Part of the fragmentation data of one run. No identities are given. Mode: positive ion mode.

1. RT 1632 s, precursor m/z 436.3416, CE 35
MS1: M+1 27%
peak_mz,Rel. Int.
392.075,100
391.246,56
419.231,18
420.195,11
398.420,11
420.867,8
363.297,8
418.233,6
413.959,6
157.131,6

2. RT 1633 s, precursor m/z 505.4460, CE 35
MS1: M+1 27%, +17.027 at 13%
peak_mz,Rel. Int.
460.448,100
487.798,99
497.493,94
313.372,81
486.882,66
174.996,48
305.382,44
461.865,40
463.805,40

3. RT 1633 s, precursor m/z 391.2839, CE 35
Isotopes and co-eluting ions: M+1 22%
peak_mz,Rel. Int.
149.010,100
374.246,51
150.009,28
375.234,23
351.026,16
280.099,11
372.792,10
371.333,8
120.885,8
167.978,8

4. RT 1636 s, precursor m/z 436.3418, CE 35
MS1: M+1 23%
peak_mz,Rel. Int.
392.252,100
391.480,87
419.396,49
429.328,19
408.829,13
279.070,11
393.327,10
428.322,10
188.822,9
191.060,7

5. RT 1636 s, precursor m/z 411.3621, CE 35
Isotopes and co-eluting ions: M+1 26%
peak_mz,Rel. Int.
393.449,100
157.015,29
383.052,19
396.046,19
369.809,14
392.705,12
394.367,11
281.201,11
173.115,10
380.977,9

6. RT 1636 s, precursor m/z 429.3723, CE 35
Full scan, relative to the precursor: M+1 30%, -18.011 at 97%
peak_mz,Rel. Int.
411.333,100
393.459,26
261.174,10
387.889,9
175.182,8
177.226,8
401.081,7
413.987,6
233.234,6
416.854,6

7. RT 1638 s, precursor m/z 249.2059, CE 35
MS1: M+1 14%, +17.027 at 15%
peak_mz,Rel. Int.
172.988,100
114.869,27
231.084,15
116.989,10
203.018,4
175.010,4
205.044,4
232.862,3
208.082,3
221.122,3

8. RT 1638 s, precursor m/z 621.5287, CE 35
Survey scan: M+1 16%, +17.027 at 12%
peak_mz,Rel. Int.
603.585,100
313.062,66
248.863,64
255.233,49
290.738,46
548.134,42
289.317,40
505.490,34
283.169,27
347.675,27

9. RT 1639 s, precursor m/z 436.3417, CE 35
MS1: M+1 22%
peak_mz,Rel. Int.
392.321,100
419.378,33
283.303,15
409.902,12
307.198,10
393.439,6
397.102,6
201.177,5
221.058,5
156.979,4

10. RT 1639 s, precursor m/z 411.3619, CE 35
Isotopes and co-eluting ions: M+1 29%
peak_mz,Rel. Int.
175.222,100
287.306,54
367.806,52
157.103,43
199.181,40
252.821,37
257.113,37
187.108,35
142.980,33
322.891,33

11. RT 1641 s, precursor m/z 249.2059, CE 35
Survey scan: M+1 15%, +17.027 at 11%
peak_mz,Rel. Int.
173.027,100
114.917,36
231.087,30
174.960,15
116.981,9
100.891,8
193.109,6
132.957,5
191.217,4
207.913,3

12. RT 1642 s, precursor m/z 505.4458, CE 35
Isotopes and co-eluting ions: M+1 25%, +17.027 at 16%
peak_mz,Rel. Int.
313.299,100
487.815,63
464.083,60
477.157,43
357.985,38
430.960,33
397.685,28
255.127,26
310.296,24

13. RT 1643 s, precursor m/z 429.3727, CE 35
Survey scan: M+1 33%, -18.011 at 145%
peak_mz,Rel. Int.
411.457,100
393.345,52
371.430,14
141.075,14
387.975,12
331.287,12
264.183,12
249.263,9
281.197,9
405.705,9

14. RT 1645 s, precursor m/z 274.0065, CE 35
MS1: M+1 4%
peak_mz,Rel. Int.
256.180,100
255.131,79
232.894,78
251.295,44
172.039,22
130.931,16
173.092,15
200.146,14

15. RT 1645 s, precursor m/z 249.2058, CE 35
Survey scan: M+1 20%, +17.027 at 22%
peak_mz,Rel. Int.
172.948,100
114.897,42
231.183,20
116.935,16
174.939,9
100.919,7
221.097,4
193.073,4
133.095,3
234.096,3

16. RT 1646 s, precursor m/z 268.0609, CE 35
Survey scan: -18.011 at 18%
peak_mz,Rel. Int.
250.136,100
226.853,91
212.154,53
222.850,44
244.819,39
197.103,15
182.148,15
151.104,12
81.942,11
259.131,10

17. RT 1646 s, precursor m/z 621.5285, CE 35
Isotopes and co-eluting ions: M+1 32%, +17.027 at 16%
peak_mz,Rel. Int.
312.964,100
477.452,96
406.226,93
603.291,54
606.420,50
576.170,45
575.469,45

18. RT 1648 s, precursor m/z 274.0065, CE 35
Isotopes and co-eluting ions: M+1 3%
peak_mz,Rel. Int.
232.852,100
256.080,73
183.123,8
171.163,7
228.992,6
144.110,6
195.230,5
257.276,4

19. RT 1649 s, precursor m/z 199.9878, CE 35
peak_mz,Rel. Int.
158.922,100
182.093,8
180.875,5
183.121,4
121.119,4
171.046,3
176.803,3
111.063,2
97.886,2
114.935,2

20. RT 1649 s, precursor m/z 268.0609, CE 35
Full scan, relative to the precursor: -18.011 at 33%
peak_mz,Rel. Int.
226.899,100
212.158,36
250.228,36
252.284,28
249.291,27
196.077,21
210.143,16
223.068,16
225.114,11
96.917,10

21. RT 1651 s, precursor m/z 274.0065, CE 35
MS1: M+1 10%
peak_mz,Rel. Int.
256.078,100
233.026,79
255.124,56
229.781,50
191.151,26
170.894,24
188.047,24
199.135,21
203.105,17
257.130,17

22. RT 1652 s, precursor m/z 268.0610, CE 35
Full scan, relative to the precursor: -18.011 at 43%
peak_mz,Rel. Int.
226.981,100
249.951,92
212.143,54
249.172,16
197.111,15
223.008,14
210.141,13
251.951,12
196.055,11
224.016,9

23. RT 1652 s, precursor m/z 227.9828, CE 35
peak_mz,Rel. Int.
186.891,100
210.117,13
191.080,3
211.019,2
121.125,2

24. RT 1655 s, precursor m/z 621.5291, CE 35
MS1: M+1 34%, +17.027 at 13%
peak_mz,Rel. Int.
313.259,100
603.294,80
580.284,65
523.813,41
585.637,40

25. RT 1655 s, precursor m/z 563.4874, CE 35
peak_mz,Rel. Int.
312.952,100
544.218,47
545.578,45
301.307,36
254.936,34
309.203,29
323.339,25
530.152,25
489.265,20

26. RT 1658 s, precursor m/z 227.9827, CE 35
peak_mz,Rel. Int.
186.878,100
210.105,4
211.100,3
191.001,3

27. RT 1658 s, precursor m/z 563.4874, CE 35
peak_mz,Rel. Int.
312.911,100
540.849,39
545.710,38
549.374,30
542.315,28
545.024,28
309.090,26
475.927,26
315.278,25
324.312,17

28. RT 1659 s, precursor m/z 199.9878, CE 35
peak_mz,Rel. Int.
158.858,100
182.052,7
83.019,4
84.012,4

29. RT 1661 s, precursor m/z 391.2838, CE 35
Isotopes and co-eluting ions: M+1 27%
peak_mz,Rel. Int.
148.896,100
149.981,50
280.112,36
347.102,18
374.160,17
261.979,16
167.989,14
386.883,12
279.026,11
368.914,8

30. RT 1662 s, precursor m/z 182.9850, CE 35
peak_mz,Rel. Int.
165.012,100
159.835,38
138.960,36
104.851,34
136.947,16
164.152,11
154.989,8
127.013,6
124.986,6
123.060,6

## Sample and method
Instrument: LTQ-FT (Thermo Fisher Scientific)
Sample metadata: a blank or control run
Project: LC-MS analysis of parsley
